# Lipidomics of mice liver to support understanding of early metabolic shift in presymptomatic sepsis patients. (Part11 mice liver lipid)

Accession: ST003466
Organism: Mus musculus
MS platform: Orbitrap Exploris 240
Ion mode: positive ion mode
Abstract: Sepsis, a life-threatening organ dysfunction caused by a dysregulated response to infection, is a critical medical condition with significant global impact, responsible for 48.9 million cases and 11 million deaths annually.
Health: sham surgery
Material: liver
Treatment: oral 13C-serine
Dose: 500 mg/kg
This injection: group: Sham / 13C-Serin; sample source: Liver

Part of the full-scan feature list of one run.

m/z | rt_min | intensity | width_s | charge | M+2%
1073.156 | 13.19 | 5.7e6 | 3 | 1 | 65
203.086 | 13.19 | 5.1e6 | 4 | - | -
1073.186 | 13.19 | 3.6e6 | 3 | - | -
1075.458 | 13.19 | 3.0e6 | 5 | - | -
1037.270 | 13.19 | 2.8e6 | 3 | 1 | 81
1136.254 | 13.20 | 3.8e6 | 4 | 1 | 37
1012.266 | 13.20 | 2.8e6 | 6 | 1 | -
1134.254 | 13.20 | 2.8e6 | 5 | 1 | -
984.236 | 13.21 | 2.2e7 | 5 | 1 | 89
1040.300 | 13.21 | 1.4e7 | 5 | 1 | 82
969.208 | 13.21 | 5.1e6 | 4 | 1 | 37
968.211 | 13.21 | 4.9e6 | 4 | - | -
967.209 | 13.21 | 4.4e6 | 4 | - | -
339.289 | 13.21 | 4.3e6 | 4 | - | -
814.633 | 13.21 | 2.9e6 | 6 | 1 | -
636.556 | 13.22 | 3.3e8 | 4 | 1 | 11
641.511 | 13.22 | 8.8e7 | 5 | 1 | 10
848.272 | 13.22 | 4.2e7 | 4 | 1 | 64
657.485 | 13.22 | 2.6e7 | 5 | 1 | 15
1260.034 | 13.22 | 1.7e7 | 4 | 1 | 39
601.519 | 13.22 | 9.2e6 | 4 | 1 | -
619.530 | 13.22 | 9.0e6 | 4 | 1 | -
337.274 | 13.22 | 4.3e6 | 5 | - | -
662.572 | 13.22 | 4.0e6 | 5 | 1 | -
1059.256 | 13.22 | 3.0e6 | 3 | 1 | 48
664.587 | 13.23 | 2.7e7 | 5 | 1 | 14
678.603 | 13.23 | 1.5e7 | 5 | 1 | 14
692.619 | 13.23 | 2.9e6 | 5 | 1 | -
774.253 | 13.29 | 3.2e6 | 4 | 1 | 79
1100.267 | 13.37 | 4.9e6 | 6 | 1 | 100
1044.204 | 13.39 | 9.4e6 | 5 | 1 | 92
1072.234 | 13.39 | 2.9e6 | 5 | 1 | 95
1134.254 | 13.40 | 5.6e6 | 6 | 1 | -
744.206 | 13.42 | 4.1e6 | 4 | 1 | 60
924.270 | 13.43 | 3.7e6 | 4 | - | -
925.270 | 13.43 | 3.5e6 | 4 | 1 | 46
786.307 | 13.48 | 3.9e6 | 3 | - | -
787.308 | 13.48 | 3.2e6 | 3 | 1 | 32
984.237 | 13.49 | 3.2e7 | 4 | 1 | 87
1040.299 | 13.49 | 9.4e6 | 4 | 1 | 85
1012.267 | 13.49 | 7.2e6 | 4 | 1 | 87
1026.283 | 13.49 | 4.2e6 | 4 | 1 | 90
991.188 | 13.49 | 4.2e6 | 4 | 1 | 37
990.186 | 13.49 | 4.0e6 | 4 | - | -
989.190 | 13.49 | 3.8e6 | 4 | - | -
1005.166 | 13.49 | 3.5e6 | 4 | 1 | 90
924.270 | 13.54 | 2.6e7 | 3 | 1 | 76
686.572 | 13.54 | 3.8e6 | 3 | 1 | -
952.301 | 13.54 | 3.6e6 | 4 | 1 | 87
691.528 | 13.54 | 3.4e6 | 3 | 1 | -
966.317 | 13.57 | 1.4e8 | 3 | 1 | 82
1022.380 | 13.57 | 5.0e6 | 3 | 1 | 86
994.348 | 13.57 | 3.7e6 | 4 | 1 | 66
982.258 | 13.58 | 1.0e7 | 4 | 1 | -
813.684 | 13.60 | 5.8e7 | 4 | 1 | 20
203.086 | 13.60 | 4.1e6 | 3 | - | -
1167.255 | 13.60 | 3.3e6 | 4 | 1 | -
1187.353 | 13.60 | 3.1e6 | 5 | - | -
1146.327 | 13.61 | 6.1e8 | 4 | 1 | -
1202.389 | 13.61 | 4.8e7 | 3 | 1 | -
1174.356 | 13.61 | 1.9e7 | 4 | 1 | -
202.078 | 13.61 | 1.7e7 | 4 | 1 | -
1188.369 | 13.61 | 9.6e6 | 4 | 1 | 95
835.666 | 13.61 | 8.5e6 | 4 | 1 | 23
1112.286 | 13.61 | 4.3e6 | 3 | 1 | 40
1147.495 | 13.61 | 4.1e6 | 4 | 1 | -
1148.191 | 13.61 | 4.1e6 | 3 | - | -
1169.254 | 13.61 | 3.9e6 | 3 | 1 | 45
787.669 | 13.64 | 3.2e7 | 4 | 1 | 21
809.650 | 13.64 | 5.4e6 | 4 | 1 | 24
758.222 | 13.65 | 2.5e7 | 3 | 1 | 52
924.270 | 13.65 | 1.1e7 | 4 | 1 | 73
814.284 | 13.65 | 2.8e6 | 3 | 1 | 75
591.496 | 13.66 | 1.2e7 | 4 | 1 | 8
1134.253 | 13.66 | 7.0e6 | 10 | 1 | 98
1190.310 | 13.66 | 4.0e6 | 5 | 1 | -
1160.003 | 13.66 | 4.0e6 | 3 | 1 | 33
607.470 | 13.66 | 3.9e6 | 3 | 1 | 15
586.541 | 13.66 | 3.5e6 | 4 | 1 | 12
684.239 | 13.68 | 3.5e6 | 4 | 1 | 49
742.281 | 13.69 | 3.4e6 | 4 | 1 | 58
612.556 | 13.71 | 5.7e7 | 4 | 1 | 11
617.512 | 13.71 | 4.1e7 | 4 | 1 | 12
1212.034 | 13.71 | 1.5e7 | 3 | 1 | 33
633.486 | 13.71 | 1.3e7 | 4 | 1 | 13
654.603 | 13.71 | 7.5e6 | 4 | 1 | 11
577.519 | 13.71 | 5.0e6 | 3 | 1 | 8
595.530 | 13.71 | 3.4e6 | 3 | 1 | -
641.589 | 13.71 | 3.2e6 | 6 | 1 | 6
922.291 | 13.73 | 3.1e7 | 3 | 1 | -
662.572 | 13.73 | 1.4e7 | 4 | 1 | 13
667.527 | 13.73 | 9.1e6 | 4 | 1 | 12
683.501 | 13.73 | 2.8e6 | 4 | 1 | 65
1238.050 | 13.75 | 4.6e6 | 3 | 1 | 37
1352.206 | 13.75 | 3.6e6 | 3 | 1 | -
1296.143 | 13.75 | 3.0e6 | 3 | 1 | -
663.454 | 13.76 | 3.8e6 | 37 | 1 | -
638.572 | 13.77 | 6.8e7 | 4 | 1 | 12
643.527 | 13.77 | 3.7e7 | 5 | 1 | 11
924.271 | 13.77 | 3.1e7 | 3 | 1 | 73
1264.065 | 13.77 | 7.6e6 | 3 | 1 | 40
680.619 | 13.77 | 6.5e6 | 4 | 1 | 12
980.333 | 13.77 | 4.8e6 | 3 | 1 | 82
952.302 | 13.77 | 4.3e6 | 4 | 1 | 78
339.289 | 13.77 | 3.2e6 | 7 | 1 | -
966.317 | 13.77 | 3.0e6 | 4 | 1 | 75
659.501 | 13.78 | 1.3e7 | 5 | 1 | 15
666.603 | 13.78 | 8.8e6 | 4 | 1 | -
603.534 | 13.78 | 3.2e6 | 3 | 1 | 11
620.598 | 13.82 | 2.9e6 | 5 | 1 | 21
1086.160 | 13.83 | 3.1e6 | 3 | 1 | 109
1177.210 | 13.84 | 1.4e7 | 5 | 1 | 68
1237.178 | 13.84 | 1.4e7 | 8 | 1 | 77
1176.210 | 13.84 | 1.2e7 | 5 | - | -
1236.177 | 13.84 | 1.1e7 | 8 | - | -
1292.239 | 13.84 | 6.6e6 | 4 | 1 | -
1232.272 | 13.84 | 6.0e6 | 5 | 1 | -
1074.287 | 13.84 | 5.8e6 | 3 | - | -
1264.206 | 13.84 | 3.1e6 | 4 | 1 | -
664.588 | 13.87 | 7.6e6 | 4 | 1 | -
669.543 | 13.87 | 5.4e6 | 4 | 1 | 12
685.517 | 13.87 | 2.7e6 | 4 | 1 | 13
1026.193 | 13.88 | 2.4e7 | 4 | 1 | 95
646.613 | 13.90 | 7.3e6 | 4 | 1 | 16
668.595 | 13.90 | 5.6e6 | 4 | 1 | 20
1075.288 | 13.92 | 8.0e6 | 5 | 1 | 59
1220.345 | 13.93 | 4.4e8 | 3 | 1 | -
1276.408 | 13.93 | 3.8e7 | 3 | 1 | -
1248.374 | 13.93 | 1.1e7 | 3 | - | -
202.078 | 13.93 | 1.1e7 | 5 | 1 | -
1074.287 | 13.93 | 7.1e6 | 5 | - | -
1132.348 | 13.93 | 5.3e6 | 4 | 1 | 32
1130.349 | 13.93 | 4.4e6 | 5 | 1 | -
1222.530 | 13.93 | 3.5e6 | 3 | - | -
1241.274 | 13.93 | 3.1e6 | 3 | 1 | 101
203.086 | 13.93 | 2.9e6 | 4 | - | -
1249.376 | 13.94 | 1.4e7 | 3 | 1 | 77
736.543 | 13.94 | 1.3e7 | 60 | 1 | 16
1262.386 | 13.94 | 7.1e6 | 3 | 1 | -
1221.161 | 13.94 | 3.6e6 | 3 | 1 | -
1117.242 | 13.94 | 2.9e6 | 4 | 1 | 87
1221.198 | 13.94 | 2.7e6 | 3 | 3 | -
801.684 | 13.95 | 7.9e6 | 5 | 1 | 19
1190.316 | 13.95 | 4.9e6 | 5 | 1 | -
1134.253 | 13.95 | 3.5e6 | 5 | 1 | -
1329.226 | 13.96 | 4.4e6 | 9 | 1 | 39
1326.227 | 13.96 | 3.5e6 | 7 | - | -
1040.336 | 13.97 | 1.1e8 | 4 | 1 | 93
1237.178 | 13.97 | 6.2e6 | 4 | 1 | 76
1098.398 | 13.97 | 6.2e6 | 3 | 1 | 34
1096.398 | 13.97 | 5.4e6 | 4 | 1 | -
1236.176 | 13.97 | 5.0e6 | 4 | - | -
1295.236 | 13.97 | 4.0e6 | 3 | 1 | 36
818.225 | 13.97 | 2.9e6 | 4 | - | -
819.225 | 13.97 | 2.8e6 | 3 | - | -
1056.276 | 13.99 | 7.0e6 | 3 | 1 | 88
860.326 | 14.01 | 4.0e6 | 4 | 1 | 70
1176.210 | 14.03 | 3.2e7 | 4 | 1 | -
1232.273 | 14.03 | 9.3e6 | 4 | 1 | -
1204.239 | 14.03 | 4.1e6 | 4 | 1 | 92
1130.349 | 14.03 | 3.1e6 | 5 | - | -
1075.288 | 14.04 | 7.0e6 | 5 | 1 | 58
1074.287 | 14.04 | 6.5e6 | 5 | - | -
1132.349 | 14.04 | 3.1e6 | 5 | 1 | 37
1116.243 | 14.11 | 2.6e7 | 3 | 1 | 106
1172.305 | 14.11 | 5.5e6 | 4 | 1 | 109
997.310 | 14.13 | 1.9e7 | 3 | 1 | 55
996.309 | 14.13 | 1.9e7 | 3 | - | -
1327.228 | 14.13 | 4.4e6 | 11 | 1 | -
1176.210 | 14.15 | 1.9e7 | 5 | 1 | -
1232.272 | 14.15 | 7.4e6 | 4 | 1 | -
832.240 | 14.17 | 1.1e7 | 4 | 1 | 69
966.226 | 14.18 | 1.3e7 | 3 | - | -
967.227 | 14.18 | 1.2e7 | 3 | 1 | 56
816.299 | 14.18 | 2.7e6 | 4 | 1 | 60
1294.364 | 14.20 | 3.1e8 | 3 | 1 | -
1322.396 | 14.20 | 9.0e6 | 4 | 1 | -
202.078 | 14.20 | 7.3e6 | 5 | 1 | -
1336.402 | 14.20 | 5.5e6 | 4 | 1 | -
1296.161 | 14.20 | 3.0e6 | 3 | 1 | -
1350.427 | 14.22 | 3.2e7 | 3 | 1 | -
815.700 | 14.23 | 1.5e7 | 5 | 1 | 17
619.527 | 14.26 | 2.2e7 | 4 | 1 | 9
614.572 | 14.26 | 9.8e6 | 4 | 1 | 10
1216.065 | 14.26 | 8.6e6 | 3 | 1 | 32
635.501 | 14.26 | 6.7e6 | 4 | 1 | 14
579.535 | 14.26 | 6.0e6 | 4 | 1 | 8
1056.275 | 14.29 | 7.6e6 | 5 | 1 | 95
1114.355 | 14.30 | 7.3e7 | 3 | 1 | 101
1171.418 | 14.30 | 6.4e6 | 3 | 1 | 71
1170.417 | 14.30 | 5.4e6 | 3 | - | -
1131.296 | 14.32 | 4.2e6 | 3 | 1 | 64
1130.295 | 14.32 | 3.6e6 | 3 | - | -
686.585 | 14.37 | 3.3e6 | 5 | 1 | 24
648.629 | 14.38 | 3.1e7 | 4 | 1 | 22
670.611 | 14.38 | 2.2e7 | 5 | 1 | 21
721.718 | 14.38 | 1.0e7 | 4 | 1 | 24
630.618 | 14.38 | 8.2e6 | 4 | 1 | 21
622.614 | 14.40 | 1.0e7 | 4 | 1 | 18
604.603 | 14.40 | 3.4e6 | 5 | 1 | 19
695.702 | 14.40 | 3.3e6 | 4 | 1 | 20
644.595 | 14.41 | 8.0e6 | 5 | 1 | 19
934.345 | 14.41 | 3.1e6 | 3 | 1 | 77
1266.261 | 14.43 | 4.2e6 | 14 | 1 | -
1368.384 | 14.45 | 2.0e8 | 4 | 1 | -
1424.445 | 14.45 | 2.2e7 | 4 | 1 | -
1070.328 | 14.45 | 1.1e7 | 4 | 1 | 105
1396.411 | 14.45 | 5.8e6 | 4 | 1 | -
1056.275 | 14.45 | 4.6e6 | 5 | 1 | 103
1410.422 | 14.45 | 3.3e6 | 4 | 1 | -
906.259 | 14.55 | 5.1e6 | 4 | 1 | 75
269.226 | 14.57 | 2.6e7 | 5 | 1 | 2
1244.436 | 14.58 | 5.3e6 | 4 | 1 | -
1188.373 | 14.60 | 4.7e7 | 3 | 1 | -
1206.300 | 14.62 | 3.6e6 | 6 | 1 | 87
658.611 | 14.66 | 4.4e6 | 4 | 1 | 20
636.629 | 14.66 | 4.1e6 | 4 | 1 | 19
1442.403 | 14.67 | 1.0e8 | 3 | 1 | -
1470.429 | 14.67 | 2.8e6 | 4 | 1 | -
1498.465 | 14.68 | 5.1e6 | 4 | 1 | -
1144.347 | 14.74 | 5.4e6 | 4 | 1 | 107
647.559 | 14.77 | 1.1e7 | 4 | 1 | 10
642.603 | 14.77 | 5.5e6 | 4 | 1 | 11
663.533 | 14.77 | 3.7e6 | 4 | 1 | 15
1262.393 | 14.85 | 3.3e7 | 4 | 1 | -
1318.455 | 14.85 | 3.5e6 | 4 | 1 | -
980.278 | 14.88 | 2.9e6 | 3 | 1 | 83
650.645 | 14.90 | 6.3e6 | 4 | 1 | 21
672.627 | 14.90 | 5.6e6 | 4 | 1 | 22
699.596 | 14.93 | 1.4e7 | 6 | 1 | 14
772.685 | 14.95 | 1.4e7 | 12 | 1 | 15
721.578 | 14.95 | 1.0e7 | 8 | 1 | 14
1309.217 | 14.95 | 4.3e6 | 5 | 1 | 76
1308.216 | 14.95 | 3.2e6 | 5 | - | -
1218.366 | 14.99 | 2.8e6 | 4 | 1 | -
1336.411 | 15.07 | 2.1e7 | 3 | 1 | -
1393.475 | 15.07 | 3.6e6 | 3 | 1 | 81
812.655 | 15.08 | 5.1e6 | 4 | 1 | 20
817.610 | 15.08 | 2.7e6 | 4 | 1 | 17
1440.991 | 15.19 | 3.9e6 | 5 | 1 | 40
1467.006 | 15.21 | 2.6e7 | 3 | 1 | 44
1471.960 | 15.21 | 4.0e6 | 5 | 1 | 44
1449.980 | 15.21 | 3.5e6 | 3 | 1 | 43
758.670 | 15.21 | 3.1e6 | 7 | 1 | 12
744.654 | 15.21 | 2.8e6 | 6 | 1 | 16
1410.430 | 15.28 | 1.4e7 | 3 | 1 | -
892.739 | 15.40 | 4.4e6 | 7 | 1 | 28
878.255 | 15.42 | 3.2e6 | 4 | 2 | -
1469.022 | 15.44 | 7.7e6 | 4 | 1 | 40
816.708 | 15.47 | 2.8e6 | 5 | 1 | 27
1484.449 | 15.48 | 6.7e6 | 3 | 1 | -
842.723 | 15.54 | 3.7e6 | 9 | 1 | -
873.694 | 15.58 | 6.4e6 | 5 | 1 | 21
915.265 | 15.58 | 5.2e6 | 3 | 2 | -
889.668 | 15.58 | 4.2e6 | 5 | 1 | 25
868.739 | 15.59 | 1.3e7 | 6 | 1 | 23
924.800 | 15.61 | 3.5e6 | 11 | 1 | 23
894.754 | 15.62 | 2.0e7 | 5 | 1 | 29
899.710 | 15.62 | 8.9e6 | 6 | 1 | 21
950.817 | 15.62 | 6.4e6 | 6 | 1 | 24
915.684 | 15.62 | 5.4e6 | 7 | 1 | 29
922.785 | 15.62 | 3.9e6 | 7 | 1 | -
936.801 | 15.62 | 3.8e6 | 6 | 1 | 26
944.770 | 15.64 | 6.8e6 | 4 | 1 | 31
949.726 | 15.64 | 3.0e6 | 5 | 1 | 22
952.274 | 15.72 | 5.5e6 | 3 | 2 | -
818.723 | 15.78 | 4.5e6 | 5 | 1 | 20
925.725 | 15.79 | 3.5e6 | 5 | 1 | 25
849.694 | 15.81 | 6.4e6 | 6 | 1 | 18
865.668 | 15.81 | 3.7e6 | 5 | 1 | 23
886.786 | 15.81 | 2.9e6 | 7 | 1 | 19
844.739 | 15.82 | 1.6e7 | 7 | 1 | 20
900.799 | 15.82 | 6.2e6 | 7 | 1 | 20
875.710 | 15.84 | 1.6e7 | 9 | 1 | 18
891.684 | 15.84 | 8.3e6 | 7 | 1 | 25
926.816 | 15.86 | 1.4e7 | 9 | 1 | 24
912.801 | 15.86 | 7.8e6 | 8 | 1 | 24
870.754 | 15.87 | 4.9e7 | 7 | 1 | 23
989.283 | 15.87 | 5.5e6 | 4 | 2 | -
896.770 | 15.89 | 8.3e7 | 4 | 1 | 27
901.725 | 15.89 | 2.1e7 | 5 | 1 | 21
952.833 | 15.89 | 1.9e7 | 5 | 1 | 28
924.801 | 15.89 | 1.2e7 | 5 | 1 | -
938.817 | 15.89 | 1.1e7 | 5 | 1 | 29
917.699 | 15.89 | 1.0e7 | 5 | 1 | 27
202.078 | 15.90 | 3.2e6 | 7 | 1 | -
700.628 | 15.91 | 1.0e7 | 9 | 1 | 14
920.770 | 15.92 | 2.5e7 | 4 | 1 | 29
756.690 | 15.92 | 8.0e6 | 8 | 1 | 13
976.832 | 15.92 | 6.9e6 | 4 | 1 | 34
962.817 | 15.92 | 3.8e6 | 4 | 1 | 37
946.786 | 15.93 | 8.5e6 | 4 | 1 | -
925.725 | 15.93 | 7.7e6 | 4 | 1 | -
941.699 | 15.93 | 4.9e6 | 5 | 1 | -
705.583 | 15.99 | 4.7e6 | 10 | 1 | 13
1026.293 | 16.00 | 3.6e6 | 4 | 2 | -
922.786 | 16.06 | 1.1e7 | 5 | 1 | 38
927.741 | 16.06 | 5.2e6 | 4 | 1 | 23
952.832 | 16.06 | 4.1e6 | 4 | 1 | -
978.848 | 16.06 | 4.0e6 | 4 | 1 | 26
943.715 | 16.06 | 3.4e6 | 4 | 1 | -
851.710 | 16.10 | 1.2e7 | 4 | 1 | 21
820.739 | 16.10 | 6.2e6 | 5 | 1 | 17
867.684 | 16.10 | 5.8e6 | 4 | 1 | 22
876.798 | 16.10 | 3.2e6 | 4 | 1 | 14
846.754 | 16.11 | 4.0e7 | 5 | 1 | 20
902.814 | 16.11 | 1.5e7 | 6 | 1 | 20
888.801 | 16.11 | 6.6e6 | 4 | 1 | 20
1063.302 | 16.12 | 3.5e6 | 4 | 2 | -
877.725 | 16.14 | 3.2e7 | 6 | 1 | 21
893.699 | 16.14 | 1.3e7 | 6 | 1 | 26
872.770 | 16.16 | 2.7e8 | 4 | 1 | 22
928.832 | 16.16 | 6.2e7 | 4 | 1 | 23
914.817 | 16.16 | 2.7e7 | 5 | 1 | 23
202.078 | 16.16 | 7.7e6 | 3 | 1 | -
898.785 | 16.17 | 1.6e8 | 3 | 1 | -
954.848 | 16.17 | 3.4e7 | 4 | 1 | 29
903.741 | 16.17 | 2.0e7 | 5 | 1 | 22
926.817 | 16.17 | 1.7e7 | 4 | 1 | -
940.833 | 16.17 | 1.4e7 | 5 | 1 | 35
925.803 | 16.17 | 3.5e6 | 6 | - | -
919.715 | 16.18 | 7.7e6 | 6 | 1 | 31
896.770 | 16.19 | 3.9e6 | 4 | 1 | -
922.785 | 16.20 | 1.0e7 | 4 | 1 | -
978.848 | 16.20 | 3.1e6 | 3 | 1 | -
927.741 | 16.21 | 3.7e6 | 4 | 1 | -
834.754 | 16.36 | 7.7e6 | 4 | 1 | 17
850.728 | 16.36 | 3.3e6 | 4 | 1 | 24
829.798 | 16.37 | 1.6e7 | 4 | 1 | 16
885.861 | 16.37 | 7.3e6 | 4 | 1 | 19
871.845 | 16.37 | 3.2e6 | 4 | 1 | 17
857.830 | 16.37 | 3.2e6 | 4 | 1 | 18
853.726 | 16.40 | 6.7e6 | 6 | 1 | 18
848.770 | 16.41 | 3.3e7 | 4 | 1 | 18
904.831 | 16.41 | 1.5e7 | 4 | 1 | 17
890.817 | 16.41 | 4.8e6 | 5 | 1 | 18
874.786 | 16.42 | 1.8e8 | 4 | 1 | 23
900.801 | 16.42 | 7.3e7 | 3 | 1 | -
930.848 | 16.42 | 5.1e7 | 4 | 1 | 22
879.741 | 16.42 | 2.7e7 | 5 | 1 | 20
916.833 | 16.42 | 2.2e7 | 4 | 1 | 24
202.078 | 16.42 | 4.0e6 | 5 | 1 | -
956.864 | 16.43 | 1.7e7 | 5 | 1 | 30
895.715 | 16.43 | 9.8e6 | 6 | 1 | 25
942.848 | 16.43 | 8.6e6 | 5 | 1 | 34
928.832 | 16.43 | 7.8e6 | 5 | 1 | -
905.757 | 16.44 | 1.2e7 | 5 | 1 | 19
921.731 | 16.44 | 4.7e6 | 6 | 1 | 30
926.817 | 16.44 | 3.5e6 | 5 | 1 | -
897.731 | 16.67 | 4.3e6 | 5 | 1 | 26
876.801 | 16.68 | 2.0e7 | 4 | 1 | 24
932.864 | 16.68 | 1.0e7 | 4 | 1 | 24
881.757 | 16.68 | 8.9e6 | 4 | 1 | 20
850.786 | 16.68 | 5.3e6 | 4 | 1 | 23
918.848 | 16.68 | 3.7e6 | 4 | 1 | 24
906.847 | 16.68 | 3.6e6 | 4 | 1 | 17
902.817 | 16.69 | 8.9e6 | 5 | 1 | -
958.880 | 16.69 | 3.8e6 | 5 | 1 | 30
907.772 | 16.69 | 3.7e6 | 5 | 1 | 22
388.394 | 20.99 | 2.7e6 | 434 | 1 | 4
